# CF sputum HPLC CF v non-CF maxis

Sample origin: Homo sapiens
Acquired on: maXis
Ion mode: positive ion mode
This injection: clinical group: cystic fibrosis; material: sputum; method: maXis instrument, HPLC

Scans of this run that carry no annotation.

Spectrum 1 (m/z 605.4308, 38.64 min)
128.958:37 158.963:98 160.979:40 166.009:37 200.942:31 226.950:100 227.205:37 227.952:38 265.958:40 326.204:48 341.268:40 365.152:38 391.239:37 411.350:40 475.297:38 532.269:37 536.308:25 603.295:38

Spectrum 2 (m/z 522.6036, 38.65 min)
104.120:2 170.100:1 177.097:1 203.182:1 254.250:1 270.323:2 284.255:1 296.327:1 297.163:1 298.352:3 338.161:1 400.183:1 453.131:1 453.263:1 467.915:1 480.130:1 519.381:2 520.195:1 520.313:1 520.386:2 520.781:1 522.597:100

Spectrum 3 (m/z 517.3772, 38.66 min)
109.065:1 134.097:2 135.008:1 135.077:1 146.002:2 176.996:1 200.102:2 313.282:1 316.184:1 345.250:2 400.292:2 405.236:1 430.875:1 442.814:1 449.350:1 471.284:1 472.280:1 473.301:2 482.319:1 494.905:1 515.031:1 515.362:3 515.397:2 517.371:100

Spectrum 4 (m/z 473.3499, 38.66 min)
135.000:1 142.056:1 167.056:1 189.052:1 240.132:1 284.258:1 287.007:1 303.115:1 347.226:2 360.823:1 377.187:1 418.510:1 435.452:1 446.482:1 453.313:1 471.322:1 473.345:100

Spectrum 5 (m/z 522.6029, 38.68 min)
120.967:1 121.105:1 123.080:1 133.086:1 177.090:1 184.070:1 230.115:1 243.117:1 269.231:2 270.313:2 271.153:1 287.148:1 298.344:2 373.151:1 377.199:1 468.827:1 481.222:1 490.400:1 519.368:1 520.212:1 520.383:1 520.587:1 522.597:100

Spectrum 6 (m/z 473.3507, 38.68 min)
104.025:1 127.035:1 138.098:1 138.973:1 165.094:1 199.097:1 200.958:1 201.082:1 224.975:1 236.251:1 253.113:1 266.069:1 337.193:1 386.198:1 457.093:1 471.262:2 471.296:1 473.345:100

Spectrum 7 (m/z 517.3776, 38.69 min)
97.065:1 105.033:1 106.953:2 120.967:1 146.984:1 165.088:3 166.089:2 174.941:1 176.993:3 177.096:1 290.175:2 311.002:1 321.210:1 323.159:2 335.246:1 357.725:2 392.321:2 398.270:2 401.276:1 403.337:2 405.236:1 424.359:1 459.344:2 471.286:2 472.297:2 505.220:2 507.537:1 514.332:1 514.413:1 515.315:1 515.349:2 515.758:1 517.370:100

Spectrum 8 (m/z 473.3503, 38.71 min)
135.003:2 153.003:1 154.003:1 169.090:1 186.086:1 226.055:1 270.976:1 319.299:1 337.160:1 442.956:1 467.141:1 471.313:1 473.345:100

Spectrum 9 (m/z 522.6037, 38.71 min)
104.110:1 106.038:1 127.037:1 132.990:1 166.063:1 177.096:2 178.087:2 179.096:2 259.117:2 260.062:2 293.238:1 298.347:1 350.281:2 350.369:2 377.206:1 383.162:1 400.169:2 407.187:1 421.207:2 455.336:1 462.248:1 519.308:2 519.377:2 520.373:1 520.576:2 520.759:1 522.597:100

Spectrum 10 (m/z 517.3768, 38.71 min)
106.950:1 120.964:1 158.959:1 176.993:2 177.093:1 191.094:1 209.119:1 301.141:1 317.334:1 363.244:1 377.202:1 380.282:2 385.265:1 449.246:1 449.342:1 450.110:1 454.309:1 471.290:2 471.840:2 472.280:2 472.333:1 473.299:1 473.574:1 476.290:1 500.254:1 509.654:1 515.307:2 515.360:1 517.370:100

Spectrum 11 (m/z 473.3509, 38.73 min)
103.054:1 156.072:1 199.094:1 270.982:1 289.217:1 394.080:1 405.296:1 416.276:1 422.416:1 471.331:1 473.345:100

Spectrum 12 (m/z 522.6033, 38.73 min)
105.033:2 140.075:3 151.144:2 155.014:2 156.082:2 171.058:2 177.093:2 178.093:2 181.036:3 200.108:2 201.116:2 221.085:2 230.112:2 233.068:2 270.250:2 270.319:2 271.313:2 298.353:2 316.184:2 320.868:2 377.191:2 377.295:2 413.260:2 435.231:2 483.363:2 504.554:2 513.070:2 519.375:5 519.585:2 520.326:2 520.377:4 520.790:1 522.596:100

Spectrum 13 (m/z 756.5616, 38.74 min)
135.013:2 146.981:24 165.124:2 180.194:2 184.073:100 226.952:5 308.295:3 337.271:6 338.281:3 340.296:2 361.269:2 362.278:2 362.922:3 420.323:2 430.918:5 510.295:2 551.509:4 552.514:3 573.482:8 574.491:3 613.541:4 697.475:11 698.477:6 709.540:2 756.551:11

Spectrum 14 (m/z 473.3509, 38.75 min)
135.004:1 158.967:1 191.019:1 206.137:1 236.232:1 265.266:1 268.269:1 297.224:1 367.363:1 471.178:1 471.286:1 473.344:100

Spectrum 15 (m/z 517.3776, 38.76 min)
145.073:2 164.010:1 176.993:5 207.146:1 242.927:2 244.148:2 253.167:1 303.097:2 305.178:1 337.154:2 355.326:1 455.275:1 471.280:3 472.290:5 472.428:2 473.277:2 475.298:1 515.346:1 517.370:100

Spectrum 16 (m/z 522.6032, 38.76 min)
133.079:2 140.082:2 155.073:2 177.093:2 184.074:2 184.890:2 200.105:2 239.086:2 260.126:2 273.180:2 298.343:2 339.273:2 346.148:2 399.171:2 452.290:2 519.374:4 519.848:2 520.269:2 520.386:2 520.482:2 522.596:100

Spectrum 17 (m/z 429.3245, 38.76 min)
117.076:2 158.964:9 183.120:2 203.063:2 215.055:2 226.954:1 259.090:1 291.121:2 293.138:3 311.293:2 324.330:3 385.374:2 393.855:2 427.247:2 427.301:1 429.319:100

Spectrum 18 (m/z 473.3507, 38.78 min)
107.052:1 126.069:1 135.001:1 154.136:1 167.108:1 251.159:1 266.001:1 305.153:1 309.201:1 330.751:1 337.120:1 337.148:1 402.280:1 431.140:1 432.251:1 471.338:1 473.344:100

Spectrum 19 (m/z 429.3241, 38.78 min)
90.976:1 133.052:1 142.058:2 146.986:2 158.963:11 210.124:2 217.071:1 226.955:2 259.091:2 309.279:2 311.291:3 325.321:2 333.254:2 420.803:2 424.769:2 427.251:2 427.295:1 427.337:2 429.319:100

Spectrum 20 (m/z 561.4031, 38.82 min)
65.919:1 134.097:2 146.989:2 229.115:2 359.152:1 379.174:2 557.331:1 558.190:1 559.290:1 559.331:2 561.397:100

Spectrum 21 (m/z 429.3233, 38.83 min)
121.105:1 127.145:1 158.964:10 254.263:1 259.080:2 309.129:1 311.285:1 325.332:1 343.218:1 354.368:2 360.853:2 427.173:1 429.319:100

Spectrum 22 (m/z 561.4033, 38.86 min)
97.063:4 121.066:4 147.050:3 162.939:3 167.998:3 178.119:4 226.953:3 239.067:4 245.152:4 267.277:3 271.287:3 304.230:3 377.156:4 447.276:3 478.958:4 499.305:5 501.305:3 522.330:3 552.502:3 556.738:2 559.243:3 559.323:3 559.408:3 561.398:100

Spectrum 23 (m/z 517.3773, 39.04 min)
106.951:3 145.064:1 148.073:1 176.993:5 184.065:2 195.002:2 208.094:1 289.140:2 341.301:1 394.344:1 453.261:1 454.284:1 459.250:1 471.284:3 472.291:2 473.288:1 481.276:1 502.363:2 509.985:2 515.446:1 517.371:100

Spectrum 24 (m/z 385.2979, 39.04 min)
179.086:3 271.290:3 299.859:2 315.228:2 321.178:2 345.232:4 385.294:100

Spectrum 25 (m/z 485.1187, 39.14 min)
97.023:9 176.987:11 195.097:8 223.066:10 225.057:6 235.121:8 288.018:8 303.062:8 305.187:8 331.141:8 351.242:8 385.280:8 417.169:8 445.265:10 446.124:8 483.350:8 485.112:100

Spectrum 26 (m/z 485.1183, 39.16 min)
156.070:57 176.995:51 183.209:54 195.004:62 224.066:54 225.061:54 270.976:59 300.071:49 302.059:59 427.260:59 445.267:100 482.229:46 483.297:54 483.377:35

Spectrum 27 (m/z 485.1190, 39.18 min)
91.980:7 135.080:7 176.994:8 183.139:6 195.001:6 199.085:6 225.057:13 226.047:7 227.041:9 276.105:6 301.067:6 328.174:7 329.177:6 357.073:6 407.276:6 427.255:4 445.000:7 445.271:9 453.292:6 482.407:6 483.221:5 483.328:4 485.112:100

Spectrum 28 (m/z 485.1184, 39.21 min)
176.990:3 223.058:10 225.031:5 226.037:5 301.060:5 419.271:4 441.288:4 445.271:3 482.218:4 485.113:100

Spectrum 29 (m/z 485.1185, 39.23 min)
128.958:70 151.039:63 157.068:70 195.105:77 204.031:67 223.064:70 281.974:67 283.043:67 285.045:60 295.288:63 301.058:87 329.169:63 336.266:63 347.189:63 367.302:80 424.302:83 445.277:100 453.305:67 482.218:50 483.329:67

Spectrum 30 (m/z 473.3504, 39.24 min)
108.077:2 133.086:2 134.999:3 147.078:2 171.001:3 201.960:2 289.089:3 372.257:3 403.270:4 415.336:4 417.482:2 430.047:3 471.287:2 471.328:3 473.345:100
